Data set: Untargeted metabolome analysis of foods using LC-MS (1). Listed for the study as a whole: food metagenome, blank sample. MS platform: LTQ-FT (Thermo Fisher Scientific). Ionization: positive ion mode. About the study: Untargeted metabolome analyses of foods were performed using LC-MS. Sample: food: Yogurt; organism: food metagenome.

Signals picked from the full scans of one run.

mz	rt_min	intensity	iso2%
632.264	13.68	1.7e4	-
687.048	13.72	1.3e4	-
352.208	13.76	2.3e4	-
677.023	13.76	1.2e4	-
673.223	13.76	9.7e3	-
518.461	13.76	7.7e3	-
915.207	13.81	1.4e4	-
576.798	13.87	9.5e3	-
481.129	13.87	8.5e3	-
707.219	13.93	3.1e5	7
472.166	13.93	1.3e4	-
775.131	13.97	1.6e4	-
821.163	13.97	1.2e4	-
232.065	13.97	1.0e4	-
384.536	13.97	7.6e3	-
218.138	14.01	2.1e5	-
383.077	14.01	3.9e4	-
634.303	14.01	1.2e4	-
609.263	14.01	1.1e4	-
453.997	14.01	9.7e3	-
694.325	14.01	4.6e3	-
446.708	14.04	1.5e4	-
474.217	14.08	1.4e5	-
452.127	14.08	8.3e3	-
344.126	14.12	5.0e4	-
743.838	14.12	2.5e4	-
443.047	14.12	2.0e4	-
719.319	14.12	1.9e4	-
240.051	14.12	1.4e4	-
525.163	14.12	1.4e4	-
312.191	14.12	1.3e4	-
769.125	14.12	1.2e4	-
748.650	14.12	1.2e4	-
932.173	14.12	1.1e4	-
875.770	14.12	8.8e3	-
224.011	14.12	8.8e3	-
497.738	14.12	7.3e3	-
776.135	14.12	6.1e3	-
802.444	14.17	1.1e5	12
401.726	14.17	6.8e4	-
541.140	14.17	4.1e4	-
572.784	14.17	3.9e4	-
370.082	14.17	3.5e4	-
377.202	14.17	2.7e4	-
729.204	14.17	1.7e4	-
460.114	14.17	1.6e4	-
289.058	14.17	1.1e4	-
533.656	14.17	9.9e3	-
673.210	14.17	9.1e3	-
309.570	14.17	9.1e3	-
675.078	14.17	6.7e3	-
381.044	14.17	5.5e3	-
738.150	14.22	1.2e5	13
712.197	14.22	4.4e4	-
576.097	14.22	4.4e4	-
930.177	14.22	3.2e4	-
437.061	14.22	2.8e4	-
883.257	14.22	1.9e4	-
387.223	14.22	1.9e4	-
442.040	14.22	1.8e4	-
644.181	14.22	1.7e4	-
677.018	14.22	1.6e4	-
696.217	14.22	1.3e4	-
335.977	14.22	1.2e4	-
428.061	14.22	8.6e3	-
543.061	14.22	8.6e3	-
821.147	14.22	8.5e3	-
567.149	14.22	7.9e3	-
495.020	14.22	7.6e3	-
379.089	14.22	7.5e3	-
631.174	14.22	7.2e3	-
629.166	14.22	5.0e3	-
588.298	14.26	1.2e5	6
275.008	14.26	4.0e4	-
837.132	14.26	3.7e4	-
836.123	14.26	2.1e4	-
768.119	14.26	1.7e4	-
959.678	14.26	1.1e4	-
736.152	14.26	9.0e3	-
642.328	14.26	6.6e3	-
729.333	14.26	5.5e3	-
595.234	14.31	2.9e4	-
522.203	14.31	2.0e4	-
505.175	14.31	1.8e4	-
603.152	14.31	1.3e4	-
222.097	14.31	8.4e3	-
546.202	14.36	1.8e4	-
649.217	14.36	1.7e4	-
744.339	14.36	1.7e4	-
934.091	14.36	1.1e4	-
797.132	14.36	8.3e3	-
634.218	14.36	8.2e3	-
727.195	14.36	8.1e3	-
438.063	14.36	6.9e3	-
704.715	14.41	1.2e4	-
402.728	14.41	7.9e3	-
295.060	14.41	7.6e3	-
711.702	14.41	5.2e3	-
667.227	14.45	9.7e4	10
783.215	14.45	6.2e4	9
258.110	14.45	4.3e4	-
1044.399	14.45	7.2e3	-
458.186	14.45	6.5e3	-
1065.321	14.45	6.2e3	-
847.311	14.45	5.5e3	-
559.109	14.50	1.1e4	-
458.108	14.50	5.8e3	-
726.197	14.55	1.6e4	-
543.132	14.55	1.3e4	-
442.104	14.55	1.1e4	-
864.319	14.55	8.7e3	-
564.211	14.55	6.5e3	-
901.217	14.59	1.3e4	-
807.183	14.59	1.2e4	-
750.203	14.59	1.2e4	-
747.080	14.59	1.0e4	-
326.116	14.59	7.8e3	-
251.034	14.59	6.9e3	-
751.136	14.59	6.6e3	-
547.208	14.59	5.4e3	-
613.778	14.64	1.9e4	-
688.246	14.64	1.2e4	-
967.413	14.64	1.2e4	-
219.026	14.64	8.6e3	-
429.239	14.64	7.3e3	-
518.837	14.64	6.5e3	-
697.224	14.64	6.5e3	-
765.207	14.68	6.0e3	-
474.218	14.73	1.1e5	-
677.026	14.73	9.6e3	-
520.277	14.73	8.2e3	-
456.182	14.73	6.9e3	-
623.181	14.73	6.6e3	-
816.330	14.78	8.2e3	-
709.192	14.83	3.1e4	-
704.712	14.83	1.5e4	-
705.266	14.83	7.0e3	-
446.189	14.83	5.4e3	-
547.143	14.88	2.6e4	-
696.224	14.88	1.2e4	-
807.172	14.88	9.6e3	-
875.767	14.88	9.3e3	-
558.176	14.88	5.3e3	-
533.154	14.92	1.8e4	-
281.070	14.92	8.8e3	-
902.219	14.92	5.0e3	-
836.123	14.96	1.1e4	-
805.176	14.96	9.0e3	-
259.114	14.96	5.0e3	-
710.193	15.00	8.6e3	-
883.253	15.00	8.0e3	-
457.113	15.05	1.0e4	-
392.287	15.05	9.5e3	-
726.200	15.09	1.3e4	-
748.641	15.09	9.0e3	-
444.141	15.17	7.6e3	-
839.140	15.17	7.3e3	-
542.144	15.17	5.7e3	-
561.193	15.20	9.3e3	-
385.092	15.20	7.8e3	-
901.231	15.25	7.5e3	-
847.279	15.25	4.5e3	-
712.698	15.30	1.1e4	-
967.421	15.30	1.0e4	-
525.666	15.30	7.5e3	-
548.146	15.30	7.1e3	-
821.159	15.34	1.0e4	-
673.216	15.38	7.6e3	-
543.127	15.42	9.9e3	-
524.179	15.47	6.1e3	-
1124.114	15.51	1.0e4	-
560.316	15.51	8.8e3	-
623.189	15.55	6.9e3	-
518.835	15.55	5.3e3	-
522.203	15.59	1.2e4	-
883.247	15.59	6.0e3	-
613.686	15.59	5.1e3	-
847.297	15.59	4.5e3	-
748.639	15.67	9.0e3	-
682.140	15.67	4.5e3	-
875.269	15.70	1.2e4	-
843.093	15.75	1.3e4	-
446.184	15.75	6.6e3	-
589.305	15.79	1.1e4	-
805.177	15.79	7.3e3	-
864.321	15.79	5.4e3	-
867.788	15.79	4.4e3	-
442.039	15.83	1.8e4	-
517.714	15.83	1.0e4	-
524.179	15.83	6.9e3	-
518.833	15.83	5.3e3	-
747.085	15.86	8.0e3	-
847.052	15.86	7.3e3	-
614.738	15.90	1.0e4	-
885.256	15.90	7.3e3	-
572.785	15.94	5.3e3	-
967.420	16.03	9.7e3	-
821.156	16.03	7.8e3	-
487.166	16.03	6.0e3	-
374.165	16.03	4.9e3	-
548.149	16.03	4.8e3	-
542.141	16.03	4.5e3	-
518.460	16.08	5.3e3	-
503.122	16.08	5.1e3	-
964.821	16.17	1.0e4	-
727.207	16.17	5.4e3	-
750.199	16.21	1.0e4	-
740.155	16.21	9.2e3	-
577.104	16.21	7.7e3	-
563.830	16.21	6.5e3	-
388.182	16.21	5.2e3	-
279.987	16.21	4.9e3	-
504.228	16.25	2.3e4	-
704.713	16.28	1.0e4	-
1120.600	16.28	7.6e3	-
805.190	16.28	6.0e3	-
456.183	16.28	5.7e3	-
287.221	16.32	7.2e3	-
710.198	16.32	6.8e3	-
562.950	16.35	1.1e4	-
777.117	16.35	5.6e3	-
704.248	16.46	1.6e4	-
710.189	16.46	7.3e3	-
696.722	16.46	5.5e3	-
962.235	16.51	8.7e3	-
959.676	16.51	7.8e3	-
747.091	16.51	6.6e3	-
503.117	16.51	6.6e3	-
610.572	16.64	4.8e3	-
777.128	16.64	4.8e3	-
495.022	16.64	4.8e3	-
836.129	16.69	7.7e3	-
230.982	16.72	1.1e4	-
382.169	16.72	9.6e3	-
589.292	16.72	4.6e3	-
1120.604	16.76	6.6e3	-
709.221	16.80	1.4e4	-
750.201	16.80	8.6e3	-
420.126	16.83	1.5e4	-
673.219	16.83	5.4e3	-
846.066	16.83	4.9e3	-
805.184	16.83	4.8e3	-
962.237	16.88	8.5e3	-
562.071	16.88	8.2e3	-
304.248	16.97	4.9e3	-
747.083	17.06	5.5e3	-
404.153	17.09	6.2e3	-
429.237	17.22	4.6e3	-
705.216	17.31	4.6e3	-
704.256	17.36	1.8e4	-
713.203	17.36	6.5e3	-
875.764	17.41	6.1e3	-
1120.584	17.45	7.9e3	-
561.192	17.48	7.4e3	-
586.195	17.48	6.1e3	-
1122.342	17.48	4.5e3	-
240.051	17.53	7.1e3	-
777.139	17.53	6.2e3	-
838.132	17.53	5.4e3	-
784.220	17.57	5.7e3	-
696.220	17.62	4.8e3	-
875.266	17.66	8.3e3	-
487.160	17.70	4.5e3	-
729.211	17.74	6.5e3	-
558.181	17.74	4.5e3	-
519.210	17.77	8.7e3	-
696.233	17.77	5.4e3	-
474.191	17.82	6.9e3	-
709.196	17.86	2.0e4	-
1120.603	17.86	7.5e3	-
777.131	17.86	6.3e3	-
481.133	17.86	4.6e3	-
522.202	17.90	8.0e3	-
747.091	17.90	6.7e3	-
374.165	17.90	4.8e3	-
563.835	17.95	5.2e3	-
446.186	17.95	4.8e3	-
789.161	18.00	8.3e3	-
748.642	18.00	6.7e3	-
460.354	18.00	5.2e3	-
543.128	18.05	4.5e3	-
864.317	18.09	6.4e3	-
533.655	18.09	5.5e3	-
713.201	18.13	7.0e3	-
518.835	18.13	5.2e3	-
740.155	18.18	7.0e3	-
836.124	18.18	6.1e3	-
1124.093	18.22	6.8e3	-
883.764	18.22	5.8e3	-
509.152	18.27	2.0e4	-
784.227	18.27	5.7e3	-
704.266	18.31	1.7e4	-
807.174	18.31	6.9e3	-
664.114	18.36	2.1e4	-
704.260	18.36	1.7e4	-
740.163	18.36	6.0e3	-
776.138	18.36	5.1e3	-
487.166	18.39	5.4e3	-
875.279	18.42	5.1e3	-
614.739	18.45	8.5e3	-
198.097	18.45	7.9e3	-
457.113	18.45	6.2e3	-
669.232	18.45	4.8e3	-
633.162	18.49	2.3e4	-
617.188	18.49	2.3e4	-
270.118	18.49	2.0e4	-
612.233	18.49	1.6e4	-
291.047	18.49	1.2e4	-
775.132	18.54	1.6e4	-
494.172	18.58	2.7e4	-
738.149	18.63	1.6e5	-
204.123	18.63	1.5e5	-
275.008	18.63	1.5e5	-
442.039	18.63	6.8e4	-
279.987	18.63	4.6e4	-
443.046	18.63	3.5e4	-
712.197	18.63	3.3e4	-
486.067	18.63	1.9e4	-
182.985	18.63	1.4e4	-
712.699	18.63	1.2e4	-
836.124	18.63	1.1e4	-
589.068	18.69	1.3e5	-
588.061	18.69	1.2e5	-
931.185	18.69	7.7e4	-
930.176	18.69	5.6e4	-
517.715	18.69	1.7e4	-
251.034	18.69	1.2e4	-
511.150	18.74	1.7e5	-
230.990	18.74	8.3e4	-
613.791	18.74	5.8e4	-
750.203	18.74	4.8e4	-
562.951	18.74	4.6e4	-
612.643	18.74	4.1e4	-
748.637	18.74	4.0e4	-
677.017	18.74	4.0e4	-
519.210	18.74	3.8e4	-
561.193	18.74	3.7e4	-
967.418	18.74	3.6e4	-
324.206	18.74	3.4e4	-
560.318	18.74	3.2e4	-
959.680	18.74	3.1e4	-
563.834	18.74	2.8e4	-
460.347	18.74	2.3e4	-
613.690	18.74	1.5e4	-
204.086	18.74	1.3e4	-
384.978	18.81	9.3e4	-
516.970	18.81	3.0e4	-
751.133	18.81	2.6e4	-
524.196	18.87	3.0e5	-
382.206	18.94	1.1e5	-
672.175	18.94	8.7e4	-
330.059	18.94	7.1e4	-
474.217	19.01	1.9e5	4
480.745	19.01	1.2e4	-
522.203	19.06	7.0e3	-
671.952	19.06	5.5e3	-
504.229	19.10	2.1e4	-
792.352	19.14	3.9e4	13
441.101	19.14	1.1e4	-
588.297	19.14	5.1e3	-
705.358	19.18	4.5e4	-
353.183	19.18	4.0e4	-
695.299	19.18	8.2e3	-
883.261	19.18	6.9e3	-
707.219	19.22	1.1e5	-
429.197	19.22	5.5e4	-
382.169	19.22	8.9e3	-
456.203	19.22	8.0e3	-
712.705	19.22	7.0e3	-
102.091	19.22	5.4e3	-
471.182	19.29	6.9e3	-
541.140	19.29	6.5e3	-
771.313	19.29	5.9e3	-
524.743	19.29	5.1e3	-
300.676	19.34	3.8e4	-
600.345	19.34	2.6e4	-
452.902	19.34	2.6e4	-
875.261	19.34	6.5e3	-
708.223	19.40	3.3e4	-
370.082	19.40	8.3e3	-
807.189	19.40	5.1e3	-
738.149	19.45	2.5e4	-
576.097	19.45	1.0e4	-
383.077	19.45	8.2e3	-
437.063	19.45	7.9e3	-
346.195	19.45	7.7e3	-
275.008	19.45	7.7e3	-
443.049	19.45	7.5e3	-
533.155	19.45	4.6e3	-
442.041	19.49	1.2e4	-
448.216	19.49	1.0e4	-
709.192	19.49	1.0e4	-
230.982	19.49	9.1e3	-
888.402	19.54	8.5e4	-
444.705	19.54	2.5e4	-
284.098	19.54	1.4e4	-
673.217	19.54	6.2e3	-
443.045	19.54	5.7e3	-
635.286	19.60	6.2e4	-
603.260	19.60	2.3e4	-
